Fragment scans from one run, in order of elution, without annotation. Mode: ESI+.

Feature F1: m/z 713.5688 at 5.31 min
93.8950:535 139.0043:607 199.0282:559 259.0960:571 301.1979:511 302.1725:487 313.1059:500 337.1941:559 359.2305:487 361.1985:725 361.2409:500 363.2195:999 374.2393:559 379.1914:820 388.8756:487 395.1472:559 399.1919:547 404.2806:523 405.2253:511 406.2233:500 418.2292:500 447.1726:523 448.2040:511 488.1958:642 507.8657:547 565.2776:487 603.2676:595 711.3661:487

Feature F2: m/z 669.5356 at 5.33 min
98.9905:494 105.0696:505 121.1020:481 201.0710:626 211.0701:505 235.0643:734 247.1151:614 249.0833:554 277.0763:638 279.2332:554 282.1033:529 313.1406:517 335.1980:602 354.2099:529 355.1617:999 357.2048:854 358.2220:674 361.1967:951 368.1551:746 371.1642:758 371.2041:494 371.2386:505 473.2668:505 581.8449:638 593.2808:770 654.2913:638 656.2782:542 667.4527:554

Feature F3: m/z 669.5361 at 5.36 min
154.1067:579 167.1002:465 205.0802:488 213.1506:567 235.0701:556 236.0687:556 249.0894:511 256.0363:465 315.0658:533 325.0323:500 347.2198:556 351.1736:556 357.2020:953 359.2202:999 363.2048:500 373.1784:976 379.1800:476 389.1770:658 431.1277:556 516.1622:556 521.3148:500 534.2737:476 536.0504:500 547.9970:500 557.3005:511 584.7086:601 626.1155:556 667.5602:476

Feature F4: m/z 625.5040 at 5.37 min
137.0987:480 185.0776:451 188.0644:451 199.0952:394 209.0501:451 243.2951:384 279.1866:480 281.1448:432 299.1978:375 311.1823:432 313.3482:432 315.2003:471 316.1916:413 320.9736:394 332.1847:375 341.2097:461 348.2138:403 357.2030:999 358.1488:384 391.1893:423 485.1310:432 492.8925:442 587.1664:730 590.3658:413 593.2701:509 618.7439:442 621.9105:384 623.3676:394

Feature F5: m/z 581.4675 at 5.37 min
164.1121:645 200.0987:741 207.1713:661 211.0758:725 226.9475:838 233.0579:757 242.2829:725 251.0622:709 259.2812:838 261.0657:645 266.0823:709 271.1597:661 301.1731:838 304.0355:645 307.1555:645 313.1769:903 318.1779:854 327.1882:709 331.1736:709 332.1847:870 383.1595:789 395.1702:693 449.2526:870 452.9461:645 454.7137:709 513.1785:935 547.3730:741 579.3501:999

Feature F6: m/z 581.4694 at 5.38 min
109.1051:595 155.0667:999 164.0689:535 167.0412:607 199.0897:535 227.0706:476 231.1484:880 235.0611:547 250.1836:535 251.1066:511 261.0981:452 263.1307:607 271.1582:488 273.0768:500 301.1678:654 309.1992:500 321.1593:428 331.1232:440 343.0981:547 347.0492:690 369.2326:500 390.2104:511 480.1656:500 506.1849:559 527.2744:440 545.3271:535 549.2558:464 575.2359:535

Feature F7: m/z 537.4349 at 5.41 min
100.8582:467 127.0462:467 186.0862:423 190.1331:412 199.0954:999 236.9655:456 256.9703:521 265.1648:412 279.1909:532 332.1342:608 361.1817:434 401.1060:412 446.8651:391 447.6941:434 459.1332:380 495.1219:565 516.0046:412 520.0668:412

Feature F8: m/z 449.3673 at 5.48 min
113.1047:485 127.0352:514 147.0103:406 173.1315:415 186.0809:495 187.0267:465 199.0975:415 203.1051:475 215.1661:495 235.0584:406 243.9385:445 276.1733:495 283.0838:396 283.7705:386 285.1229:633 320.1978:505 334.7652:475 337.1649:514 349.2119:435 355.1361:376 365.1530:999 374.1009:386 391.1863:435 406.2258:396 407.2346:505 419.1861:415 421.2504:386 447.2690:406

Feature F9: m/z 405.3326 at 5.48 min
153.0493:447 154.0774:328 185.0483:280 189.1196:312 198.1030:440 198.1366:280 199.0676:407 213.0291:407 217.1143:328 219.1095:328 229.0511:280 241.0662:296 248.1487:367 268.1316:304 281.1522:296 293.1368:320 295.1582:328 299.1193:296 304.1785:320 313.1693:407 317.1412:328 319.2300:336 341.1002:352 352.2062:296 361.2667:296 371.2177:999 388.2129:296 403.2473:424

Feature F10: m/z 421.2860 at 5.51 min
99.0442:90 139.0748:83 156.0920:81 208.0147:85 245.1241:106 247.0874:90 261.0760:85 263.1312:81 269.0872:87 309.7808:77 317.1722:79 321.1884:109 333.1691:79 340.2337:77 342.1836:77 343.2274:224 348.1739:109 349.9285:77 351.1820:83 367.2277:119 381.0409:83 385.0675:130 385.2335:999 386.2373:541 387.2414:109 400.6644:90 406.1874:79 419.2771:170

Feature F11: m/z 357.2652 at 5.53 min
130.0399:398 145.1082:312 159.1169:312 165.0749:351 173.0556:562 186.0240:320 191.0680:999 198.1339:460 218.1329:382 227.0650:648 227.1293:445 241.1188:320 262.9150:343 263.1344:320 276.2065:336 279.1607:421 293.1071:413 298.2185:632 301.1394:351 301.2084:320 302.0738:343 304.2410:328 313.1750:320 320.0732:468 322.1483:538 332.0441:375 339.1884:328 355.2287:367

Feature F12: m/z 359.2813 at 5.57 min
107.0452:311 139.0420:359 146.0711:378 152.0419:311 159.1253:298 162.1381:359 167.0390:457 169.1027:311 183.0348:329 192.0066:335 205.0553:329 217.0764:286 251.8456:378 273.7783:298 275.1562:323 283.1478:341 287.1831:317 313.1767:335 317.1987:335 318.2109:518 329.1754:390 341.1748:999 348.3152:396 348.6941:292 355.1590:323 357.1692:280 357.1995:390 357.2620:365

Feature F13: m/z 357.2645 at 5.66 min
105.0681:91 109.0622:94 139.0416:100 143.1049:85 146.1005:94 149.0178:83 151.0361:999 161.0006:89 191.0648:117 213.1224:118 220.1339:87 231.0971:113 235.1450:122 243.0921:94 248.2127:104 275.1975:265 275.2595:98 279.2368:87 315.0222:94 315.1847:91 316.0967:94 318.2157:85 337.2141:107 339.1607:152 339.1920:170 340.2573:104 355.1996:85 355.2857:142

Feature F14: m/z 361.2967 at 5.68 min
106.0658:103 110.0681:142 112.9761:110 127.8331:110 145.1064:133 147.9073:115 155.0478:110 155.0949:101 157.0997:101 163.0697:110 193.0812:112 201.0102:103 210.0782:101 215.1524:106 218.1337:133 232.1491:101 245.1188:101 271.1910:115 278.0061:122 280.1634:103 304.0861:124 313.1707:106 315.1791:122 329.0898:103 347.0845:110 347.6779:135 359.2206:999 359.2666:126

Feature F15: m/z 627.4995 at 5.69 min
131.0795:56 152.0767:57 154.0485:75 193.0867:50 235.1387:65 257.1599:56 302.2257:56 317.2073:999 317.7932:56 318.2088:102 319.2115:56 323.2362:58 333.1730:160 335.2188:85 337.2285:54 351.1795:202 351.2237:67 352.1834:101 361.1586:66 369.1936:56 403.0951:68 420.9578:68 455.2812:51 510.8767:52 588.9589:52 603.7444:52 609.7582:51 625.3918:56

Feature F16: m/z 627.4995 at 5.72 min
205.0159:46 317.2080:999 318.2112:110 319.2099:62 333.1697:158 351.1818:133 352.1847:59 369.1970:60 608.1326:47 625.4044:91

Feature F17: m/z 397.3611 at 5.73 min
98.0943:58 103.0586:59 113.0197:97 183.0299:61 183.0948:70 185.1031:60 211.0626:61 253.1759:60 254.1817:122 261.1877:61 269.1692:75 283.1843:73 284.1957:65 291.1255:60 295.1870:269 317.2071:999 318.2095:202 323.2191:75 351.1804:122 359.2220:115 361.2324:108 367.2375:83 369.1987:84 377.2028:80 379.2793:122 380.2825:66 395.1959:114 395.2736:144

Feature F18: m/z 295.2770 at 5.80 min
91.0549:70 93.0662:115 104.0001:73 107.0496:76 125.0943:81 133.1062:73 135.1170:81 137.1321:71 147.1162:89 151.1130:120 153.1317:78 160.1301:130 161.1353:177 163.1390:92 173.1295:102 175.1157:100 179.1415:401 180.1689:74 217.1620:77 221.1552:106 226.9608:74 232.1459:71 241.1938:122 260.2105:78 277.2154:999 278.2187:283 293.2018:91 293.2351:129

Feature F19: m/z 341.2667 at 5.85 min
59.8905:221 145.1031:309 146.1050:185 153.0954:197 157.1058:233 161.1366:201 173.0692:189 177.8819:181 181.1101:237 187.1198:181 209.1302:277 221.1590:189 239.1800:185 255.0930:209 258.0985:185 276.2027:185 277.2120:197 278.2546:249 279.0418:225 300.1604:229 301.2093:205 320.0848:201 321.2443:261 325.2142:221 327.2548:193 328.0471:213 334.1840:185 339.1902:999

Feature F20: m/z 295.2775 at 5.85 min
93.0085:48 95.0504:74 105.0698:111 109.0987:56 121.0972:66 123.1138:68 135.1242:48 145.0991:87 149.1301:89 150.9841:49 151.1127:154 153.0940:84 160.1357:70 161.1318:116 171.1194:52 175.1459:74 179.1441:154 195.1442:47 207.1413:126 217.1983:59 221.1521:67 231.2094:97 232.2164:47 241.1972:84 259.2065:243 277.2160:999 277.2637:54 278.2203:318

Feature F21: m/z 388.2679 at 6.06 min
125.0566:403 133.1079:532 153.0524:367 154.0777:468 169.0877:522 172.0997:449 191.0710:468 233.0504:394 236.9914:367 249.0785:431 257.1154:358 277.2139:376 301.1061:495 301.2235:486 305.7018:486 306.0115:458 319.7259:385 320.2202:358 320.9331:422 331.0891:403 332.8727:541 349.0410:513 351.1444:376 371.2238:715 385.2339:999 385.2693:669 386.2349:697 386.2766:733

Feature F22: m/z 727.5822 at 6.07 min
361.2338:219 362.2356:89 363.1884:53 385.2289:83 387.2439:43 388.2000:999 389.2046:222 390.2000:433 391.2022:41

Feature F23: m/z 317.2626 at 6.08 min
105.0696:275 106.0739:263 121.0636:316 122.1036:275 128.1054:280 131.0846:321 133.0968:275 135.0570:310 146.1027:292 151.1138:508 159.1134:280 161.0963:847 163.1129:292 179.1129:269 181.1290:321 182.0789:368 191.1406:432 207.1238:286 233.1170:286 237.0647:275 249.0877:286 257.1566:280 266.0709:321 280.1099:351 301.2133:999 308.2044:286 315.1938:473 315.2279:877

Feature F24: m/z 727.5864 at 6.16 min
165.9225:187 187.0816:199 189.1283:180 207.0663:199 215.0937:273 249.1534:180 271.0955:195 309.1515:180 348.1858:195 361.2326:523 362.2415:183 363.2525:503 365.2394:180 371.1736:195 385.0801:172 385.2349:999 385.3183:176 386.2427:441 387.2513:379 388.2041:203 391.2464:172 393.2482:187 405.2345:343 449.1537:199 472.2479:176 593.5445:176 687.1011:180 693.8771:219

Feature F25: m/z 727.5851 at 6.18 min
135.0776:69 137.0318:62 139.1079:61 200.1561:71 201.0579:61 204.0738:66 243.9485:65 267.0772:61 283.0846:66 289.0817:68 303.1842:65 315.7141:64 339.1526:61 345.2368:76 361.2351:259 362.2365:131 363.2440:198 365.2267:66 385.2345:999 386.2374:494 387.2404:131 389.2143:66 390.1649:65 415.4559:68 437.1786:61 492.8817:61 707.0262:69 725.4451:62

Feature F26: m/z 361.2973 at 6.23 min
105.0700:299 131.0861:378 142.9333:305 143.0808:286 165.0548:292 189.0872:329 191.0676:627 192.0703:329 215.1404:390 217.1178:299 230.1280:414 231.0948:323 232.1421:524 243.0822:396 257.1116:554 271.1309:292 271.2495:299 275.1994:487 277.2199:299 279.1547:530 285.2130:292 303.2313:445 304.2417:579 320.0775:335 321.0901:475 321.2961:323 342.2191:299 359.2182:999

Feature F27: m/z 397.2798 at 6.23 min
130.0788:83 143.0356:109 165.0318:91 169.1288:103 175.0616:87 185.1354:97 202.9837:81 223.1221:99 235.1078:107 237.1471:77 239.0938:77 248.1494:83 249.1428:147 252.2029:91 262.1193:93 296.2090:97 300.1602:89 305.1517:115 317.2027:93 319.2166:169 335.1812:79 354.2189:87 361.2341:999 362.2379:217 374.2211:79 382.3323:83 394.2510:89 395.2760:95

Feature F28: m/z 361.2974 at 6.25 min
97.0682:483 121.1007:382 141.0673:557 155.0922:362 157.0999:355 161.1391:362 175.1538:329 191.0658:389 197.0548:349 232.1441:436 245.1582:355 246.1163:462 257.1141:724 271.1339:416 271.2135:342 276.2176:355 295.1622:342 299.1970:503 311.8793:409 320.0776:402 327.2377:355 328.2453:335 330.0827:355 332.1610:342 336.2933:355 341.2065:503 345.2356:382 359.2204:999

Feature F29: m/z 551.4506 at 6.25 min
91.0596:483 146.0377:527 183.1132:419 186.0896:527 190.1287:483 199.0916:946 213.1427:473 214.1173:527 235.1292:451 236.1524:451 244.0946:559 251.0604:602 253.9248:451 258.1401:430 287.1499:441 350.8899:430 356.1653:473 370.0567:634 377.0402:483 389.8191:441 407.7418:516 425.2135:473 465.2404:999 465.2821:451 466.2740:527 487.1867:441 505.1267:505 532.6266:430

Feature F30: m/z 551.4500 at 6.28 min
109.1037:666 129.0847:559 131.0499:559 137.0553:476 166.9599:488 171.0650:999 188.0657:500 215.0240:595 234.1604:559 267.2733:547 273.1869:618 277.2138:535 311.1914:880 313.1390:535 315.1032:535 317.0099:559 329.1801:583 398.2322:654 419.0046:654 425.2127:571 445.1741:488 450.7413:476 465.2458:678 468.1585:571 493.2690:547 510.8228:500 517.1606:511 549.3685:559

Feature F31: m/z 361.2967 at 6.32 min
109.0642:272 119.0815:262 120.0566:272 131.0818:293 138.0635:256 139.0386:482 151.0366:596 168.1008:314 183.1189:272 187.0694:235 191.0656:450 211.0685:277 214.1351:256 218.0897:235 223.0571:272 233.0625:361 237.1568:282 255.1700:424 271.2107:282 280.8899:256 283.9193:256 290.8271:277 295.1660:440 301.2546:251 320.0872:429 341.2112:267 357.1766:413 359.2177:999

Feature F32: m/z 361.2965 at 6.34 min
48.9010:160 132.9953:149 149.1366:138 150.1272:174 151.0358:999 159.0822:140 179.1075:135 191.0716:210 192.1283:138 197.1331:135 203.0661:244 207.0980:154 207.1524:152 249.1096:146 255.1764:208 265.1790:140 267.1559:140 275.0808:160 286.3191:149 290.7656:135 291.0303:157 292.3250:152 293.1863:146 323.2931:129 343.2287:163 345.2073:135 346.2692:140 359.2202:895

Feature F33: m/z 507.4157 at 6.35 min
125.9167:553 137.0598:517 155.0625:623 171.0648:999 188.0682:588 198.1065:564 211.0365:470 225.0404:517 229.0729:541 243.1181:529 258.8279:447 300.6709:435 301.2128:599 311.1279:623 311.1630:447 315.0711:506 321.1323:506 350.6780:482 386.0532:447 407.2038:435 421.2203:846 437.1830:447 454.2157:470 461.3336:623 464.1028:693 473.1307:470 479.8933:435 500.2510:529

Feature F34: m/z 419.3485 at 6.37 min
141.0556:429 142.0617:385 156.0701:351 156.0999:351 185.1410:342 187.1090:351 205.0838:500 215.1493:438 225.0822:438 229.1121:412 237.0830:394 242.1805:552 259.1322:464 261.0801:412 273.1426:868 307.1608:368 309.1552:377 319.2268:368 339.1895:429 343.6823:385 371.2099:377 378.4597:385 383.2864:377 385.2356:999 386.2448:797 391.8531:359 399.2849:385 417.2399:394

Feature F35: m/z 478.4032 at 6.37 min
155.9061:264 171.9169:190 189.8790:222 197.0410:194 214.0359:227 214.0854:231 223.1232:213 231.0921:208 245.1155:204 247.0820:305 265.0624:190 297.0523:236 301.1680:268 329.2018:277 362.1989:204 416.0851:259 417.2589:213 420.1781:222 427.1567:254 433.8115:264 434.2600:999 435.2613:314 436.2678:453 448.2722:375 449.2806:467 450.2850:375 462.2777:194 475.2235:190

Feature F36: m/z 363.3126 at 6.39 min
74.0092:57 157.1110:62 185.1330:53 193.0978:54 211.0627:53 219.0987:58 222.1457:61 233.1191:65 234.1470:143 257.1153:54 262.0296:79 262.1777:55 274.1974:73 283.1520:55 295.1661:83 300.8886:58 318.2332:56 327.2264:58 329.0971:58 333.3593:59 339.1642:54 339.8718:62 342.6837:57 360.3248:59 360.3524:57 361.0943:59 361.1775:87 361.2350:999

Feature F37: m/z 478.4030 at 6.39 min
99.9914:95 140.9588:95 158.0476:113 178.0919:101 187.0738:91 262.0328:97 281.1467:103 285.1371:97 296.1616:107 318.1268:83 330.2027:99 386.9572:85 405.2274:138 417.7267:85 420.2617:85 421.2477:83 422.0199:119 425.4809:117 434.2603:999 435.2587:263 435.3133:85 436.2686:166 439.2035:91 448.2805:136 449.2784:249 464.1161:95 464.3176:85 470.1582:89

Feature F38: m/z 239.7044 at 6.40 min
105.0682:207 117.0711:228 131.0612:228 134.9784:238 137.0693:207 149.1315:352 151.0894:207 154.1077:202 158.0877:243 162.9714:228 168.0904:290 177.1214:357 181.0943:264 189.0985:248 195.1361:383 195.8002:305 203.1230:274 204.1139:771 204.1395:331 207.1125:336 208.0614:243 209.1362:207 218.1044:274 218.1338:461 220.0979:228 223.1292:233 225.1430:999 233.0625:269

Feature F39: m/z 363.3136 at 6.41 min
133.0664:49 137.1017:60 137.9628:56 144.9314:60 147.1242:61 158.9643:50 161.1316:57 178.0226:56 181.1075:54 191.1394:53 193.0839:163 210.1096:62 229.0395:58 233.1174:68 234.1471:115 235.1507:60 241.9885:52 243.1196:57 263.1604:82 305.2527:72 310.1845:57 319.2287:53 324.0376:52 327.2355:50 343.3798:56 346.2654:93 361.1723:50 361.2354:999

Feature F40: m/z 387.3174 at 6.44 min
135.0522:104 135.1170:101 141.0886:99 168.0954:110 185.1544:123 189.0928:101 189.9803:101 190.9496:99 237.1135:120 249.9110:126 251.2559:142 256.1375:235 283.2588:120 285.1641:131 307.1641:148 318.1796:123 324.3421:123 343.2360:101 346.9025:123 349.8773:99 358.2448:101 367.2373:140 369.2342:110 369.3528:129 372.1879:110 385.1765:246 385.2360:999 385.2938:255

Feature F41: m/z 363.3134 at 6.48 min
64.9657:90 132.8250:90 147.0850:110 158.9662:251 171.1006:90 173.1314:108 175.1532:88 214.9209:94 221.0842:108 226.0507:92 226.9569:86 231.2061:163 240.1988:163 254.2094:84 255.2256:126 281.1353:86 282.8996:86 286.3029:90 297.1403:110 300.1731:90 318.8994:94 320.0801:108 332.1780:102 339.0270:102 359.2461:92 361.1808:96 361.2321:999 361.3535:86

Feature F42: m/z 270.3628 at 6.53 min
105.0737:760 133.9833:596 136.9778:805 155.1189:641 165.0236:626 185.1348:566 194.9148:999 196.1223:686 205.1603:730 231.8479:641 236.0904:596 245.2204:537 246.9089:582

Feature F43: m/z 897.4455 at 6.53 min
131.0856:327 158.9662:277 163.1452:271 234.0556:265 282.9129:231 290.0355:271 306.1316:299 418.1110:277 420.1844:237 447.9132:248 465.1259:231 486.2280:248 509.2339:243 572.6146:231 609.1460:248 652.6089:282 679.1577:260 762.8477:248 817.2507:243 822.2183:288 833.3011:243 879.2740:689 880.2902:824 880.3860:339 881.2822:243 883.5415:294 894.8264:288 895.2706:999

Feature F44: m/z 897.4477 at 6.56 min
145.0647:285 147.1137:197 229.1168:238 291.1306:207 301.1938:228 315.0553:238 330.2546:233 331.2221:207 341.1399:218 350.8883:207 357.1028:223 383.2141:264 427.3229:186 439.1422:186 446.2886:202 448.2790:202 527.2192:218 663.6949:259 675.9973:233 775.2672:212 832.8461:269 835.2769:254 879.2728:300 880.2828:285 880.6563:186 893.2587:218 895.2666:999 895.3787:207

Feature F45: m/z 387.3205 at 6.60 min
147.1183:241 162.9719:275 164.0761:281 179.0742:322 199.1566:281 212.9093:235 221.2225:275 234.1006:248 257.1068:275 281.9189:268 299.1526:268 341.2422:241 351.2495:241 367.1509:235 368.2459:255 370.2647:241 383.1706:302 385.1763:208 385.2319:999 385.3006:235

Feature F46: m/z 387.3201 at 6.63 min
84.9340:285 91.0495:255 139.0765:302 167.9472:273 216.1122:261 216.1792:250 243.0647:238 251.2321:285 256.0582:238 257.1057:250 257.1323:296 258.1204:377 264.0507:279 267.9220:244 305.2074:319 305.2540:290 305.3618:296 306.2120:319 311.6628:261 315.1765:250 333.0768:261 347.1113:319 352.1264:267 362.2757:314 364.1907:279 385.1793:523 385.2343:737 385.2877:999

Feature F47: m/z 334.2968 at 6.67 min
52.9695:117 107.0892:107 108.0923:114 115.8925:158 122.0974:141 126.0222:102 135.0042:112 138.0544:88 147.1197:105 157.0987:92 167.8997:100 168.0978:204 196.0936:999 197.0974:117 199.1469:92 217.1383:95 218.9070:114 227.1464:100 239.1398:122 264.9550:109 294.9565:102 301.2397:109 308.8850:95 331.2143:88 332.2248:146 332.3415:85

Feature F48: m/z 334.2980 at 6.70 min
168.1012:95 196.0945:999 197.0998:129 235.1656:48 299.2226:43 332.2209:63

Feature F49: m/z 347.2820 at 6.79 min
128.1089:331 129.0706:388 135.0536:338 146.1181:625 157.1097:338 174.1096:366 175.0684:323 175.1131:316 197.1317:323 205.1198:323 214.0897:302 218.1289:345 220.1401:970 221.1129:352 232.1745:323 243.8755:302 252.1381:302 259.1595:316 261.1503:532 267.0435:302 270.3143:302 301.1794:999 301.2180:323 312.1620:302 329.2091:395 335.0589:316 341.1284:323 345.2410:812

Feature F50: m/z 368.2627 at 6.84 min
168.1016:64 196.0933:999 197.0989:86 198.0939:54 285.1439:101 366.2695:43

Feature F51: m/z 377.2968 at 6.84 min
137.0938:333 145.1005:341 158.9633:341 161.1280:285 189.1299:317 229.7887:349 250.0793:293 267.0891:420 271.1594:293 280.9044:357 295.9026:277 328.1459:285 333.1968:349 334.6876:349 336.9811:293 347.1041:285 375.2509:999

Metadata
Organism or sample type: Cyanobacteria
MS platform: maXis
Preparation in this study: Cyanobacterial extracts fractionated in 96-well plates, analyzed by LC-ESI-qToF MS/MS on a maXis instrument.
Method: LC-ESI-qToF MS/MS, maXis
Project: Cyanobacteria
